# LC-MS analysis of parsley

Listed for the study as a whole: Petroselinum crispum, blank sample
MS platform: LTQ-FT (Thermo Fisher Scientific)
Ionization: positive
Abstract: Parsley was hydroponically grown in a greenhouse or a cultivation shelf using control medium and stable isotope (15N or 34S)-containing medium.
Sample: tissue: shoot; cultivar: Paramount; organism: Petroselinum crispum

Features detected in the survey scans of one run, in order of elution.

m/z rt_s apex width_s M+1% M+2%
639.261 1733 6.6e4 10 - -
463.230 1736 1.5e5 24 23 -
551.246 1736 9.3e4 14 - -
208.110 1736 6.2e4 17 - -
531.255 1736 5.2e4 20 - -
562.952 1736 4.5e4 127 - -
562.073 1736 3.9e4 49 - -
959.674 1736 3.8e4 81 - -
518.463 1736 3.3e4 83 - -
612.647 1736 3.2e4 58 - -
527.225 1740 1.7e5 18 - -
519.216 1740 9.3e4 27 - -
659.266 1740 6.4e4 15 - -
483.198 1744 1.2e5 15 - -
389.100 1748 9.0e4 14 - -
335.109 1748 3.1e4 50 - -
601.227 1748 2.6e4 18 - -
378.175 1751 4.9e4 19 - -
361.149 1751 3.9e4 23 - -
433.146 1751 3.0e4 15 - -
342.212 1751 2.8e4 44 - -
314.180 1751 2.7e4 50 - -
655.243 1754 1.8e5 15 32 -
497.113 1754 1.4e5 14 21 -
936.202 1754 9.3e4 17 - -
611.179 1754 9.0e4 17 - -
525.145 1754 8.2e4 14 18 -
479.103 1754 6.8e4 14 - -
389.039 1754 3.7e4 50 - -
962.251 1754 3.5e4 21 - -
357.143 1754 3.1e4 21 - -
469.109 1754 2.9e4 14 - -
297.154 1754 2.6e4 53 - -
319.137 1754 2.5e4 33 - -
294.155 1754 2.0e4 14 - -
666.280 1757 1.7e5 14 31 -
309.131 1757 1.1e5 18 - -
372.186 1757 9.7e4 18 - -
517.210 1757 5.4e4 10 - -
687.208 1757 4.9e4 25 - -
649.250 1757 3.2e4 14 - -
603.222 1757 2.7e4 28 - -
671.232 1757 2.5e4 15 - -
659.277 1759 4.3e4 9 - -
676.300 1759 3.3e4 12 - -
393.115 1759 2.3e4 18 - -
532.224 1761 4.4e4 14 - -
335.133 1765 4.7e4 58 - -
353.144 1765 3.3e4 51 - -
366.111 1768 5.3e4 18 - -
370.170 1768 2.5e4 26 - -
493.191 1772 5.9e4 15 - -
433.146 1772 3.7e4 12 - -
510.217 1772 2.7e4 16 - -
357.144 1777 2.6e4 12 - -
675.306 1780 1.3e5 14 35 -
403.136 1780 1.2e5 20 - -
497.222 1780 7.9e4 34 24 -
410.238 1780 7.8e4 20 25 -
311.135 1780 5.5e4 34 - -
329.159 1780 5.0e4 20 - -
328.160 1780 4.7e4 34 - -
751.331 1780 3.8e4 14 - -
717.316 1780 3.4e4 14 - -
767.304 1780 2.9e4 14 - -
387.162 1783 4.9e4 20 - -
250.128 1795 3.9e4 25 - -
514.247 1795 2.6e4 22 - -
535.179 1795 2.3e4 16 - -
293.123 1795 2.2e4 28 - -
479.211 1799 4.4e4 16 - -
366.111 1799 3.3e4 13 - -
221.115 1802 1.4e5 37 10 -
347.169 1802 5.6e4 21 16 -
729.205 1802 3.0e4 29 - -
746.235 1802 2.8e4 30 - -
711.195 1805 3.6e4 33 - -
625.176 1805 3.6e4 29 - -
575.083 1805 2.3e4 29 - -
360.132 1808 3.0e4 30 - -
457.225 1813 2.8e4 49 - -
506.185 1818 2.8e4 19 - -
450.161 1818 2.7e4 29 - -
494.186 1822 1.0e5 18 - -
425.202 1822 2.1e4 14 - -
368.227 1827 3.5e4 21 - -
367.209 1831 7.6e4 25 - -
529.167 1831 2.5e4 24 - -
863.273 1841 4.3e4 12 - -
842.346 1844 2.0e5 15 35 -
321.081 1844 1.7e5 18 12 -
451.121 1844 9.2e4 36 19 -
751.247 1844 8.3e4 12 - -
693.315 1844 5.9e4 12 - -
878.234 1844 5.3e4 15 - -
281.159 1844 4.1e4 35 - -
458.222 1844 3.7e4 33 - -
204.086 1844 2.8e4 36 - -
435.147 1844 2.8e4 15 - -
512.080 1844 2.5e4 15 - -
847.304 1844 2.4e4 12 - -
614.345 1847 3.8e4 24 - -
675.748 1847 2.3e4 43 - -
561.196 1847 2.1e4 12 - -
615.282 1853 3.7e4 19 - -
562.076 1853 2.1e4 20 - -
631.256 1856 1.6e5 19 36 17
319.136 1856 1.3e5 37 16 -
593.300 1856 9.9e4 12 - -
350.065 1856 4.7e4 19 - -
747.263 1856 4.3e4 21 34 -
843.092 1856 2.8e4 39 - -
351.074 1856 2.6e4 19 - -
733.269 1856 2.6e4 12 - -
386.201 1856 2.4e4 24 - -
731.293 1856 2.1e4 21 - -
321.112 1856 2.1e4 19 - -
1120.605 1856 2.0e4 17 - -
726.337 1859 1.7e5 21 40 -
709.311 1859 1.1e5 19 26 -
763.228 1859 8.6e4 19 33 -
762.219 1859 3.2e4 24 - -
358.207 1859 2.7e4 34 - -
967.411 1859 2.7e4 60 - -
959.676 1859 2.2e4 106 - -
562.071 1859 2.0e4 100 - -
879.235 1862 3.2e4 30 - -
527.163 1862 2.3e4 21 - -
677.023 1862 2.1e4 106 - -
432.196 1862 2.0e4 30 - -
429.196 1868 7.8e4 16 - -
505.204 1868 6.2e4 15 - -
355.128 1868 2.9e4 20 - -
474.254 1871 2.0e5 15 19 -
451.178 1871 7.3e4 15 - -
459.134 1871 3.9e4 32 - -
411.113 1874 6.7e4 16 - -
425.092 1877 7.3e4 14 - -
502.176 1877 4.4e4 14 - -
623.181 1885 6.1e4 24 31 -
239.068 1885 3.1e4 48 - -
413.201 1890 5.2e4 24 - -
326.144 1890 4.8e4 34 - -
410.165 1890 3.8e4 32 - -
431.095 1890 2.0e4 19 - -
625.191 1895 5.4e4 19 27 -
629.171 1895 4.9e4 29 - -
395.139 1895 2.2e4 20 - -
375.127 1900 3.1e4 41 - -
477.123 1905 7.9e4 20 - -
407.094 1910 7.3e4 17 - -
386.165 1910 3.9e4 31 - -
414.196 1910 3.7e4 17 - -
353.144 1910 3.6e4 52 - -
486.201 1915 5.2e4 31 - -
207.042 1915 5.1e4 36 - -
384.186 1915 4.3e4 17 - -
457.228 1915 2.4e4 27 - -
433.170 1919 3.8e4 36 - -
489.135 1919 2.2e4 36 - -
724.301 1925 3.3e4 11 - -
335.133 1925 3.0e4 33 - -
745.232 1925 2.6e4 19 - -
370.170 1925 2.6e4 28 - -
307.102 1925 2.0e4 28 - -
710.358 1928 1.4e5 17 38 15
369.152 1928 1.2e5 26 - -
614.349 1928 4.1e4 37 - -
447.093 1928 3.5e4 21 - -
509.223 1928 2.4e4 11 - -
746.242 1930 5.6e4 17 - -
185.117 1930 2.7e4 17 - -
468.207 1933 3.8e4 36 - -
339.128 1933 2.7e4 33 - -
377.084 1933 2.6e4 43 - -
748.642 1933 2.2e4 57 - -
356.154 1933 2.2e4 29 - -
395.129 1933 2.1e4 11 - -
611.160 1936 2.0e5 23 28 10
525.217 1936 4.5e4 27 28 -
378.139 1941 3.6e4 39 - -
520.167 1941 2.2e4 21 - -
527.228 1946 3.6e4 37 - -
355.114 1950 9.0e4 22 - -
543.158 1950 3.8e4 32 - -
287.081 1950 2.6e4 21 - -
321.081 1950 2.1e4 38 - -
471.208 1955 1.4e5 28 22 -
413.201 1955 9.0e4 21 - -
430.228 1955 4.8e4 21 - -
418.126 1955 3.1e4 24 - -
281.159 1958 4.7e4 28 - -
361.149 1958 4.7e4 33 - -
406.207 1958 2.7e4 23 - -
378.175 1958 2.6e4 28 - -
339.092 1962 7.1e4 35 - -
442.192 1962 6.7e4 35 - -
420.126 1962 4.1e4 21 - -
967.427 1965 2.5e4 48 - -
481.192 1967 7.7e4 31 30 -
525.217 1967 3.4e4 29 - -
795.132 1967 3.2e4 29 - -
623.235 1967 2.6e4 17 - -
309.162 1969 9.1e4 17 - -
231.050 1969 8.0e4 34 - -
404.063 1969 5.6e4 34 - -
379.081 1969 3.3e4 38 - -
347.074 1971 2.0e5 34 12 -
497.114 1971 1.5e5 15 21 -
249.060 1971 1.4e5 34 - -
354.176 1971 1.2e5 34 13 -
639.209 1971 1.1e5 29 29 -
539.160 1971 9.4e4 18 25 -
479.103 1971 8.3e4 18 22 -
670.140 1971 7.8e4 29 - -
694.312 1971 7.6e4 12 - -
331.099 1971 7.3e4 34 - -
886.360 1971 6.7e4 10 - -
978.251 1971 6.5e4 12 70 23
671.145 1971 6.3e4 15 - -
949.297 1971 4.8e4 12 - -
599.217 1971 4.7e4 15 - -
925.340 1971 4.5e4 12 - -
386.201 1971 4.0e4 21 - -
641.181 1971 3.8e4 29 - -
662.283 1971 3.5e4 12 - -
886.862 1971 3.4e4 10 - -
290.087 1971 3.2e4 32 26 -
750.204 1971 3.0e4 114 - -
659.188 1971 3.0e4 23 - -
959.674 1971 2.6e4 86 - -
490.133 1971 2.0e4 9 - -
373.125 1973 4.8e4 23 - -
505.181 1973 3.8e4 20 - -
963.293 1973 3.4e4 23 - -
843.096 1973 3.1e4 37 - -
664.303 1976 5.6e4 18 - -
647.278 1979 1.9e5 20 33 -
485.222 1979 4.2e4 19 - -
366.213 1982 2.5e4 16 - -
403.056 1987 3.5e4 34 - -
483.243 1990 7.8e4 17 - -
453.190 1990 5.8e4 17 - -
779.232 1990 3.0e4 27 - -
551.270 1990 2.0e4 17 - -
758.307 1993 1.5e5 26 38 -
609.238 1993 1.2e5 26 33 -
741.280 1993 4.6e4 26 - -
561.195 1993 2.5e4 123 - -
794.204 1993 2.2e4 20 - -
471.126 1996 8.8e4 30 - -
325.185 1996 6.3e4 22 - -
429.138 1996 2.9e4 19 - -
455.152 1996 2.8e4 27 - -
464.175 1996 2.8e4 19 - -
515.202 2000 8.2e4 19 29 -
471.242 2000 4.6e4 36 - -
559.188 2000 3.6e4 27 - -
301.128 2000 3.6e4 29 - -
423.186 2000 2.2e4 13 - -
339.128 2004 8.1e4 22 - -
377.084 2004 4.6e4 22 - -
356.155 2004 4.4e4 32 - -
488.268 2004 3.1e4 25 - -
318.154 2004 2.9e4 24 - -
384.186 2004 2.8e4 43 - -
675.329 2009 1.3e5 19 - -
545.212 2009 6.2e4 28 - -
674.831 2009 6.0e4 19 - -
489.136 2014 9.5e4 34 - -
625.203 2014 7.2e4 19 - -
639.207 2014 5.2e4 19 - -
520.716 2014 2.0e4 79 - -
557.285 2019 7.5e4 19 - -
569.247 2019 3.8e4 14 - -
206.094 2019 2.9e4 19 - -
449.108 2019 2.4e4 23 - -
189.067 2023 1.3e5 23 - -
555.268 2023 3.8e4 24 - -
656.265 2023 3.4e4 19 - -
468.207 2027 1.7e5 38 18 -
415.160 2027 1.0e5 34 22 -
577.154 2027 3.7e4 26 - -
500.271 2027 3.3e4 32 - -
521.200 2027 3.0e4 27 - -
417.115 2027 2.3e4 32 - -
529.250 2032 1.1e5 27 30 -
575.258 2032 7.6e4 23 - -
1085.514 2032 5.4e4 19 - -
496.236 2032 3.7e4 44 - -
460.237 2032 2.6e4 27 - -
379.159 2032 2.3e4 34 - -
337.149 2037 1.2e5 27 - -
485.106 2037 8.5e4 28 - -
911.318 2037 3.5e4 26 - -
319.140 2037 2.5e4 22 - -
389.107 2041 8.0e4 17 - -
427.217 2041 4.2e4 25 - -
859.304 2046 3.3e4 17 - -
361.148 2046 2.9e4 22 - -
590.764 2049 8.0e4 13 - -
590.513 2049 7.9e4 9 105 -
475.157 2049 3.1e4 13 - -
869.237 2049 2.7e4 23 - -
356.228 2049 2.3e4 26 - -
447.149 2052 1.9e5 34 27 -
683.273 2052 1.3e5 20 37 -
321.081 2052 1.1e5 34 - -
454.228 2052 1.1e5 28 21 -
579.191 2052 6.1e4 20 - -
853.271 2052 4.5e4 17 - -
868.223 2052 3.6e4 28 - -
492.208 2052 3.2e4 31 - -
883.347 2052 3.0e4 28 - -
785.233 2052 3.0e4 26 - -
482.259 2052 2.2e4 17 - -
815.311 2052 2.2e4 13 - -
437.201 2055 4.6e4 19 - -
419.192 2055 4.1e4 20 - -
471.134 2055 3.9e4 17 - -
805.370 2055 3.7e4 24 - -
204.086 2055 2.6e4 37 - -
471.243 2059 7.5e4 21 - -
843.095 2059 4.5e4 36 - -
614.739 2059 3.5e4 145 - -
612.645 2059 2.8e4 62 - -
677.022 2059 2.7e4 36 - -
423.091 2059 2.5e4 19 - -
737.342 2062 1.9e5 17 33 18
414.233 2062 1.8e5 31 15 -
265.091 2062 1.6e5 17 - -
764.300 2062 1.4e5 14 60 -
759.325 2062 1.4e5 20 - -
765.302 2062 1.4e5 14 22 -
948.384 2062 1.1e5 14 77 -
869.388 2062 1.1e5 14 41 -
580.220 2062 1.1e5 14 60 -
761.299 2062 8.8e4 24 - -
427.145 2062 8.4e4 17 - -
391.157 2062 8.0e4 27 - -
1122.551 2062 6.3e4 10 60 -
259.081 2062 5.6e4 24 - -
396.135 2062 5.4e4 24 42 -
940.403 2062 5.1e4 18 - -
1158.422 2062 4.8e4 17 - -
962.244 2062 4.8e4 74 - -
388.149 2062 4.8e4 24 - -
518.243 2062 4.4e4 14 - -
959.685 2062 4.0e4 72 - -
507.208 2062 3.9e4 20 - -
561.197 2062 3.5e4 36 - -
811.301 2062 3.3e4 20 - -
747.093 2062 3.1e4 55 - -
480.204 2062 2.7e4 24 - -
675.744 2062 2.2e4 45 - -
605.301 2065 1.7e5 20 22 -
699.341 2065 1.6e5 14 33 -
366.212 2065 1.3e5 26 15 -
790.255 2065 1.3e5 24 39 -
433.170 2065 1.2e5 31 - -
237.133 2065 8.1e4 18 - -
572.235 2065 5.6e4 20 - -
562.953 2065 4.7e4 153 - -
756.819 2065 4.6e4 12 - -
734.388 2065 4.3e4 18 - -
1120.612 2065 3.4e4 21 - -
387.142 2065 2.9e4 27 - -
748.641 2065 2.8e4 37 - -
612.648 2065 2.7e4 188 - -
563.835 2065 2.4e4 209 - -
749.825 2065 2.4e4 11 - -
468.091 2065 2.4e4 32 - -
368.228 2065 2.3e4 18 - -
460.769 2065 2.1e4 40 - -
422.087 2067 5.4e4 31 - -
394.243 2067 5.1e4 18 - -
473.261 2067 3.2e4 20 - -
747.087 2067 2.7e4 121 - -
627.285 2067 2.2e4 28 - -
484.237 2067 2.1e4 20 - -
803.222 2069 9.2e4 15 - -
531.228 2069 5.3e4 23 - -
453.191 2073 1.5e5 16 - -
686.285 2073 9.0e4 12 - -
495.244 2073 6.9e4 12 - -
539.194 2073 4.5e4 16 - -
400.180 2073 2.0e4 37 - -
318.118 2077 1.0e5 35 - -
323.073 2077 2.3e4 28 - -
339.047 2081 3.0e4 32 - -
519.163 2081 2.2e4 21 - -
391.284 2081 2.1e4 208 - -
357.159 2096 1.3e5 28 16 -
666.318 2096 9.4e4 23 - -
497.274 2096 8.3e4 15 - -
363.105 2096 7.0e4 23 - -
370.207 2096 6.7e4 23 - -
371.208 2096 3.2e4 19 - -
703.210 2096 2.9e4 19 - -
269.141 2096 2.8e4 24 - -
